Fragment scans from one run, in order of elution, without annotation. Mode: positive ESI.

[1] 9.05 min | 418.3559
strong (>30%): 136.0557 137.0636 177.0960 400.3447 418.3554
medium (5-30%): 69.0718 81.0721 83.0876 95.0884 108.0602 109.0676 109.1042 121.0681 138.0714 149.0640 150.0718
weak (<5%): 67.0562 191.1119

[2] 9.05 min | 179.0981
strong (>30%): 137.0863 179.0982
medium (5-30%): 95.0630 97.0425 138.0706 138.1062 160.8500 171.8006

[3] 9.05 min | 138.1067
strong (>30%): 56.0513 97.0788 138.1065
medium (5-30%): 54.0356 68.0515 69.0467 70.0672 80.0518 81.0472 82.0675 83.0626 95.0631 96.0583 97.0422 121.0795
weak (<5%): 94.0678 98.0740 111.0584

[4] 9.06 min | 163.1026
strong (>30%): 54.0357 81.0470 82.0549 122.0748 123.0826 163.1025
medium (5-30%): 136.0910 140.0858
weak (<5%): 95.0630

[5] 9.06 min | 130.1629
strong (>30%): 88.1146 130.1628
medium (5-30%): 57.0718 72.0829 74.0986
weak (<5%): 59.0623 70.0673 78.0009 86.0987 87.0066

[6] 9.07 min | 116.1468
strong (>30%): 74.0985 116.1467
medium (5-30%): 72.0828 98.0992
weak (<5%): 55.0560 56.0513 57.0716 58.0670 60.0463 70.0671 71.0877 75.0574 81.0722

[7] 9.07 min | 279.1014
strong (>30%): 219.0630 279.1011
medium (5-30%): 149.0277 173.0565 201.0524
weak (<5%): 65.0189 95.0880 116.1442 116.9896 121.8982

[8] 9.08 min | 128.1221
strong (>30%): 70.0672 85.0784 111.0949
medium (5-30%): 59.0623 128.1219
weak (<5%): 100.0786

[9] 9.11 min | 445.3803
strong (>30%): 165.0957 427.3687
medium (5-30%): 55.0561 57.0717 69.0720 71.0876 81.0723 83.0878 95.0883 97.1038 109.1040 149.1008 177.0962 191.1120 203.1124 205.1281 231.1439 445.3798

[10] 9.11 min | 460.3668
strong (>30%): 165.0957 460.3672
medium (5-30%): 121.0682 136.0923 137.1001 164.0879 166.0991 205.1283 414.3607 442.3551
weak (<5%): 67.0562 69.0719 109.1043 119.0890 149.1004

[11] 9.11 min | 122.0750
strong (>30%): 81.0470 122.0747
medium (5-30%): 54.0356 56.0514 57.0353 82.0549 95.0629 104.0734 105.0728
weak (<5%): 62.9802

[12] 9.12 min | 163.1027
strong (>30%): 54.0356 81.0470 82.0548 122.0748
medium (5-30%): 95.0631 123.0826 136.0908 140.0856 163.1024
weak (<5%): 97.0786

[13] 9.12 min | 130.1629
strong (>30%): 88.1146 130.1628
medium (5-30%): 57.0717 74.0985
weak (<5%): 59.0623 70.0672 72.0829 74.0258 84.0832 86.0988 87.0064

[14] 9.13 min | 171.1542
strong (>30%): 72.0464 83.0879 89.0734 100.1150 171.1539
medium (5-30%): 55.0560
weak (<5%): 53.9441

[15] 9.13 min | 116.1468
strong (>30%): 74.0985 116.1467
medium (5-30%): 70.0672 98.0992
weak (<5%): 57.0717 60.0463 71.0875 72.0829 81.0722 100.1148

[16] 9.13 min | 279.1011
strong (>30%): 279.1010
medium (5-30%): 149.0276 173.0564 201.0520 219.0632
weak (<5%): 67.0563 95.0519 95.0884

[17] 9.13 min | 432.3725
strong (>30%): 151.0796 414.3603
medium (5-30%): 95.0880 105.0727 122.0762 123.0840 149.1003 150.0716 152.0877 191.1120

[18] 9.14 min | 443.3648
strong (>30%): 81.0721 165.0957
medium (5-30%): 55.0561 57.0717 67.0561 69.0719 71.0876 95.0882 99.0836 109.1045 131.8838 137.1004 137.1360 149.1005 177.0956 205.1283 320.2741 443.3671

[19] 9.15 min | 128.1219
strong (>30%): 70.0672 111.0949
medium (5-30%): 59.0623 85.0784 128.1218
weak (<5%): 58.0671

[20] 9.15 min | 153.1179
strong (>30%): 112.0902 153.1177
medium (5-30%): 70.0671 71.0624 85.0785 95.0632 110.0745 111.0827 111.0949 136.0909
weak (<5%): 59.0622 68.0514 109.0792

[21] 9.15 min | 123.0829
strong (>30%): 82.0549 123.0838
medium (5-30%): 81.0469 83.0627
weak (<5%): 96.0708 107.0634

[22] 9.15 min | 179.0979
strong (>30%): 68.0515 95.0630 137.0861
medium (5-30%): 56.0149 69.0466 70.0671 83.0625 96.0472 96.0583 97.0423 110.0744 120.0591 121.0794 124.0903 136.0905 138.1060 161.0870 179.0983

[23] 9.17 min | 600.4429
strong (>30%): 197.0865
medium (5-30%): 67.0564 81.0723 93.0725 95.0881 109.1044 119.0893 145.1062 147.1200 154.0662 169.0914 189.1335 235.1047 237.1183
weak (<5%): 63.0588

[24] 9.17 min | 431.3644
strong (>30%): 151.0795 191.1118
medium (5-30%): 55.0560 57.0717 69.0718 71.0877 81.0721 83.0879 95.0881 97.1038 123.0842 149.1003 167.0751 177.0958 189.0959 205.1285 413.3524 414.3600

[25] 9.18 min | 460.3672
strong (>30%): 164.0879 165.0957 460.3674
medium (5-30%): 121.0682 136.0923 137.1000 205.1280 414.3612 442.3549
weak (<5%): 69.0718 109.1043 119.0890 149.1003 166.1001

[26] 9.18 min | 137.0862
strong (>30%): 55.0309 96.0583 137.0857
medium (5-30%): 55.0434 59.0623 68.0514 69.0467 79.0313 83.0626 95.0629 97.0662 110.0744 120.0590
weak (<5%): 54.0356 56.0388 69.0548 96.0832 108.0586

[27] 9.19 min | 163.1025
strong (>30%): 54.0356 81.0470 82.0548 122.0747 123.0826 163.1024
medium (5-30%): 95.0631 136.0908 140.0858
weak (<5%): 97.0789

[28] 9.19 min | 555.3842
strong (>30%): 197.0865
medium (5-30%): 81.0721 93.0727 95.0883 105.0727 107.0886 109.1043 119.0890 121.1046 123.1202 133.1048 135.1206 149.1367 151.0798 154.0664 169.0909 231.1077 237.1196

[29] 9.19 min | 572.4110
strong (>30%): 197.0864
medium (5-30%): 67.0561 79.0564 81.0721 93.0725 95.0882 105.0727 107.0885 109.1043 119.0891 121.1048 123.1203 151.0793 154.0667 169.0906 181.0909 231.1087 237.1180

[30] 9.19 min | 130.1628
strong (>30%): 88.1145 130.1627
medium (5-30%): 57.0718 74.0985
weak (<5%): 70.0670 72.0828 86.0989 87.0065

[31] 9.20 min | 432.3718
strong (>30%): 151.0796 414.3602
medium (5-30%): 122.0760 123.0839 150.0717 152.0878 191.1119
weak (<5%): 69.0718 95.0883 105.0729 107.0521 164.0878 432.3742

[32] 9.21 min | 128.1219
strong (>30%): 70.0671 85.0784 111.0948
medium (5-30%): 59.0623 128.1217

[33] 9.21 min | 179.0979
strong (>30%): 95.0631 137.0860
medium (5-30%): 56.0149 68.0515 69.0467 96.0582 97.0423 110.0742 120.0596 124.0904 136.0912 138.1062 179.0977
weak (<5%): 56.0513 93.0478 97.0786 111.0945 121.0795

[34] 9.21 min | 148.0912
strong (>30%): 66.0358 107.0634 148.0910
medium (5-30%): 67.0310 80.0516 105.0728 121.0794 125.0741
weak (<5%): 64.9291 108.0713 123.9675 124.9714

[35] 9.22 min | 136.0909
strong (>30%): 95.0631 109.0792 136.0909
medium (5-30%): 68.0515 83.0626 91.0567 96.0584 96.0711
weak (<5%): 50.8957 54.0355 87.9054 105.9520

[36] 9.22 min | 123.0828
strong (>30%): 123.0839
medium (5-30%): 82.0548
weak (<5%): 51.9252 67.0561 83.0626 108.0583

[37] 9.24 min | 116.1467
strong (>30%): 74.0985 116.1467
medium (5-30%): 98.0992
weak (<5%): 55.0560 56.0513 57.0717 58.0669 60.0463 70.0671 71.0875 72.0827 81.0721 100.1147

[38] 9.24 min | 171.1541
strong (>30%): 72.0464 83.0878 89.0734 100.1148 171.1538
medium (5-30%): 55.0560 72.0828 85.0783 111.0946 113.1105 154.1380
weak (<5%): 53.0405 60.0578 74.0051

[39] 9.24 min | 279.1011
strong (>30%): 201.0521 219.0632 279.1008
medium (5-30%): 149.0275
weak (<5%): 145.1857 173.0561 235.9216

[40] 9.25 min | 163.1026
strong (>30%): 54.0356 81.0470 82.0548 122.0747 123.0826 163.1024
medium (5-30%): 95.0631 136.0907 140.0858
weak (<5%): 97.0787

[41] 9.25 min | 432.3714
strong (>30%): 151.0796 432.3719
medium (5-30%): 95.0883 105.0729 122.0762 123.0842 150.0717 152.0877 164.0878 165.0962 191.1121 414.3606
weak (<5%): 107.0521 121.0683 135.0841

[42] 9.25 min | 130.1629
strong (>30%): 88.1145 130.1628
medium (5-30%): 57.0717 59.0622 72.0828 74.0985 85.0783
weak (<5%): 55.0561 70.0672 71.0626 72.0464 87.0064 87.0942 112.0537 113.0739 113.1104

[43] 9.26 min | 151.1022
strong (>30%): 110.0745 111.0824 151.1019
medium (5-30%): 69.0467 81.0472 83.0627 89.0623 93.0476 109.0790 124.0898 134.0750
weak (<5%): 64.9657 86.9879 88.0069

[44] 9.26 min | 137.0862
strong (>30%): 55.0309 96.0583 137.0859
medium (5-30%): 55.0434 59.0623 69.0467 79.0312 83.0628 95.0629 97.0661 110.0745 110.0819 120.0589
weak (<5%): 81.0470 96.8538 108.0587 109.0790

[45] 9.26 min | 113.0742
strong (>30%): 70.0671 83.0627 96.0834
medium (5-30%): 54.0356 56.0513 58.0670 69.0467 71.0624 72.0828 95.0629 113.0743
weak (<5%): 72.0465 79.0565 81.0597 82.0673 85.0782

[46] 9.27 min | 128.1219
strong (>30%): 70.0671 111.0948
medium (5-30%): 59.0622 85.0784 128.1218

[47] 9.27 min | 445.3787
strong (>30%): 165.0957 203.1125 427.3666
medium (5-30%): 55.0560 57.0716 69.0719 81.0720 83.0878 95.0883 97.1041 109.1043 137.1000 149.1003 164.0880 166.0991 204.1163 205.1273 426.3610

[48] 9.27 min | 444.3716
strong (>30%): 165.0957 203.1123 426.3609
medium (5-30%): 121.0683 136.0924 137.1002 164.0880 205.1284 444.3718
weak (<5%): 67.0563 69.0717 81.0718 109.1039 166.0991 398.1020

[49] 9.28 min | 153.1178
strong (>30%): 111.0947 112.0901 153.1177
medium (5-30%): 68.0514 70.0671 71.0625 85.0784 95.0631 110.0744 111.0828 136.0907
weak (<5%): 59.0623 69.0467 109.0789

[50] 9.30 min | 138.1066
strong (>30%): 56.0513 138.1064
medium (5-30%): 83.0627 95.0630 96.0583 97.0424 97.0788 121.0794
weak (<5%): 69.0465 70.0674 80.0516 81.0468 82.0674 96.0834 98.0742 98.0866 111.0583 111.0948

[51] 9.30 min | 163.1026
strong (>30%): 54.0357 81.0470 82.0549 122.0748 123.0827 163.1025
medium (5-30%): 95.0632 136.0907 140.0855
weak (<5%): 53.0346 83.0621 158.1511

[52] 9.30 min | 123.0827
strong (>30%): 82.0548 123.0838
medium (5-30%): 81.0471 83.0626
weak (<5%): 54.0356 96.0711

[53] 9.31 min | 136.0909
strong (>30%): 95.0630 109.0793 136.0908
medium (5-30%): 54.0356 68.0514 91.0568 96.0583 96.0709
weak (<5%): 55.0309 66.0358 69.0466 81.0470 82.0553 83.0627 93.0475 94.0678 97.0662 107.0636

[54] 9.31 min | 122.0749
strong (>30%): 81.0470 122.0749
medium (5-30%): 54.0356 56.0513 82.0548 95.0632 104.0736 105.0729
weak (<5%): 57.0353 60.0918 118.0089

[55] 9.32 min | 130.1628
strong (>30%): 88.1145 130.1627
medium (5-30%): 57.0717 72.0828 74.0985 85.0784 112.0537
weak (<5%): 59.0623 60.0462 70.0671 74.0256 84.0831 86.0988 87.0065 87.0939 88.0779 113.0743 113.1105

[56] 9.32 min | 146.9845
strong (>30%): 123.9679
medium (5-30%): 64.9292 79.0311 105.0478 106.0431 146.9843
weak (<5%): 105.9566

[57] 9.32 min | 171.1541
strong (>30%): 72.0465 89.0735 100.1150 113.1104 171.1538
medium (5-30%): 55.0561 59.0622 60.0575 72.0829 83.0879 85.0783 110.0743 111.0947 117.1074 154.1382

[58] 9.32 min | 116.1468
strong (>30%): 74.0985 116.1467
medium (5-30%): 70.0671 98.0992
weak (<5%): 58.0669 60.0463 71.0875 72.0830 75.0574 81.0721 100.1149

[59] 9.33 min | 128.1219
strong (>30%): 70.0671 111.0948
medium (5-30%): 59.0623 85.0784 128.1218

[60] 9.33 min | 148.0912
strong (>30%): 66.0358 107.0634 148.0911
medium (5-30%): 67.0310 80.0517 105.0728 108.0713
weak (<5%): 121.0796 123.9678 125.0745

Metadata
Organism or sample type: Mus musculus
Acquired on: Q Exactive
Study: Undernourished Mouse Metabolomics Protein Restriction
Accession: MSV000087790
